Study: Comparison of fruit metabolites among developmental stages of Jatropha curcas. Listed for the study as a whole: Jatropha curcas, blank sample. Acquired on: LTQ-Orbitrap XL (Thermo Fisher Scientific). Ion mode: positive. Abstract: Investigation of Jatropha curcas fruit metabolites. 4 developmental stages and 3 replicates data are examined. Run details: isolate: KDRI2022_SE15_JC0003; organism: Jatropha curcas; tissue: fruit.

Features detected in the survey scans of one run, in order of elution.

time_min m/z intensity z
19.26 167.013 5.9e4 -
19.26 324.642 5.8e4 -
19.26 1073.240 4.2e4 -
19.29 797.047 1.9e5 1
19.29 984.095 6.0e4 -
19.29 931.105 4.4e4 -
19.29 1389.227 3.5e4 1
19.32 661.061 1.6e5 1
19.32 358.542 7.5e4 -
19.32 659.085 6.8e4 -
19.32 287.149 6.7e4 -
19.32 1103.179 4.2e4 -
19.32 1128.964 3.9e4 -
19.32 564.267 3.7e4 -
19.32 565.155 3.7e4 -
19.35 467.154 2.2e5 -
19.35 855.271 4.0e4 -
19.35 282.021 3.6e4 -
19.38 364.655 3.7e5 2
19.38 121.122 3.5e5 -
19.38 516.535 1.4e5 2
19.38 532.543 1.1e5 2
19.38 977.047 9.7e4 1
19.38 840.697 7.6e4 2
19.38 1419.165 7.2e4 1
19.38 866.294 3.4e4 -
19.38 538.051 3.2e4 -
19.41 975.071 2.9e5 1
19.41 973.124 1.3e5 -
19.41 991.045 1.3e5 1
19.41 992.576 1.1e5 2
19.41 857.973 1.1e5 3
19.41 1286.456 7.5e4 2
19.41 282.019 7.0e4 -
19.41 1024.056 5.9e4 1
19.41 509.540 5.2e4 2
19.41 965.570 4.3e4 2
19.41 1064.080 3.8e4 -
19.41 542.058 3.4e4 -
19.44 783.031 1.4e5 1
19.44 765.183 1.4e5 2
19.44 508.546 1.1e5 2
19.44 783.020 4.4e4 -
19.44 783.139 3.8e4 -
19.46 784.047 5.9e4 -
19.46 1441.112 4.5e4 2
19.46 784.100 4.0e4 -
19.46 1021.076 3.6e4 2
19.46 557.561 3.3e4 2
19.46 1241.225 3.1e4 2
19.49 537.048 2.4e5 2
19.49 524.521 1.9e5 2
19.49 783.129 4.7e4 -
19.49 1012.127 4.1e4 1
19.49 985.092 3.6e4 -
19.49 972.062 3.2e4 -
19.49 1448.608 3.2e4 2
19.49 1014.143 3.1e4 1
19.49 974.127 3.0e4 -
19.52 1023.053 1.1e5 -
19.52 858.976 5.5e4 -
19.52 965.068 5.1e4 -
19.52 1037.105 4.3e4 1
19.57 245.186 1.2e5 -
19.60 389.217 1.2e5 1
19.60 227.164 6.4e4 -
19.63 1111.111 2.9e5 1
19.63 639.082 1.1e5 1
19.63 545.045 7.9e4 2
19.63 1133.092 7.5e4 1
19.63 1093.101 4.5e4 -
19.63 1222.100 4.0e4 1
19.63 517.537 3.5e4 2
19.63 1170.147 3.4e4 -
19.63 910.646 3.1e4 3
19.66 616.059 1.0e5 2
19.66 603.531 5.5e4 -
19.66 553.031 3.8e4 -
19.66 863.304 3.0e4 3
19.68 637.103 6.5e4 1
19.68 235.174 5.6e4 -
19.71 977.110 2.1e5 1
19.71 432.280 8.5e4 -
19.71 619.092 5.8e4 1
19.71 604.550 4.1e4 2
19.71 400.217 3.7e4 -
19.71 535.270 3.3e4 -
19.71 1167.077 3.2e4 1
19.75 281.138 1.7e5 3
19.75 325.139 1.1e5 1
19.75 625.064 8.0e4 1
19.75 195.065 4.2e4 -
19.75 1240.111 4.0e4 1
19.75 1164.158 3.7e4 -
19.77 1129.121 3.0e5 1
19.77 1189.179 8.2e4 1
19.77 1151.103 5.7e4 1
19.77 596.561 3.3e4 2
19.81 411.700 6.1e4 -
19.81 916.650 4.0e4 3
19.84 389.217 1.2e5 -
19.84 654.130 1.0e5 1
19.84 467.082 9.4e4 -
19.84 625.566 6.6e4 -
19.84 284.207 4.8e4 -
19.84 267.180 4.5e4 -
19.84 485.092 3.8e4 -
19.87 507.113 7.7e4 -
19.87 452.197 7.7e4 -
19.87 215.125 5.7e4 -
19.87 148.018 3.8e4 -
19.90 815.094 4.8e4 1
19.90 238.201 4.3e4 -
19.90 162.031 3.8e4 -
19.90 1103.085 3.6e4 -
19.90 235.169 3.1e4 -
19.93 193.143 9.6e4 -
19.93 322.568 7.1e4 -
19.93 315.065 6.7e4 -
19.93 834.407 5.0e4 -
19.93 330.554 4.6e4 -
19.93 1092.490 4.3e4 -
19.93 609.944 3.7e4 -
19.96 296.034 1.6e5 -
19.96 359.229 1.1e5 -
19.96 185.044 6.5e4 -
19.96 1302.154 3.8e4 1
19.96 255.008 3.8e4 -
19.96 1115.105 3.5e4 1
19.99 725.208 2.3e5 1
19.99 595.166 1.1e5 1
19.99 130.526 3.6e4 -
20.02 451.123 8.9e4 1
20.02 332.218 3.2e4 -
20.05 965.089 3.7e5 1
20.05 622.176 3.5e5 1
20.05 587.138 1.0e5 1
20.05 342.565 9.3e4 2
20.05 1152.137 9.2e4 1
20.05 335.571 8.8e4 -
20.05 627.132 7.6e4 -
20.05 153.018 6.6e4 -
20.05 1112.989 4.0e4 2
20.08 675.113 1.2e5 1
20.08 345.086 3.4e4 -
20.11 291.086 1.3e5 -
20.11 833.104 5.1e4 -
20.11 801.040 3.6e4 -
20.14 1006.137 1.2e5 1
20.14 1296.464 6.6e4 -
20.14 525.540 5.2e4 -
20.14 538.065 5.0e4 2
20.14 554.039 4.5e4 2
20.17 993.082 1.7e5 1
20.17 863.976 8.1e4 1
20.17 1296.966 3.3e4 -
20.20 819.089 1.6e5 1
20.20 1064.079 4.7e4 1
20.20 335.134 3.9e4 -
20.20 801.115 3.8e4 -
20.20 147.044 3.6e4 -
20.20 556.607 3.3e4 -
20.20 1083.112 3.1e4 -
20.23 633.072 5.5e4 -
20.23 1295.461 4.9e4 2
20.23 563.330 3.2e4 -
20.23 1082.090 3.2e4 1
20.23 990.073 3.2e4 2
20.26 1009.056 7.5e4 1
20.26 533.526 3.8e4 -
20.26 801.103 3.7e4 -
20.29 546.053 1.6e5 2
20.29 864.311 7.3e4 3
20.29 282.020 4.7e4 -
20.29 316.223 3.6e4 -
20.29 945.121 3.0e4 -
20.31 969.084 9.1e4 1
20.31 476.306 6.5e4 -
20.31 1156.133 3.3e4 -
20.31 526.042 3.2e4 -
20.31 517.551 3.1e4 -
20.34 302.207 5.9e4 -
20.40 1109.095 7.0e4 1
20.40 632.042 6.8e4 2
20.43 975.094 2.2e5 1
20.43 1127.106 1.6e5 1
20.43 624.056 9.6e4 2
20.43 603.543 7.3e4 2
20.43 1149.087 7.3e4 1
20.43 616.068 3.9e4 2
20.46 339.107 1.4e5 1
20.46 319.152 1.0e5 -
20.46 570.224 4.5e4 -
20.46 746.393 4.4e4 1
20.46 1165.062 4.3e4 1
20.46 915.979 4.1e4 3
20.46 1238.096 3.8e4 1
20.46 850.131 3.5e4 -
20.46 147.044 3.4e4 -
20.46 178.037 3.2e4 -
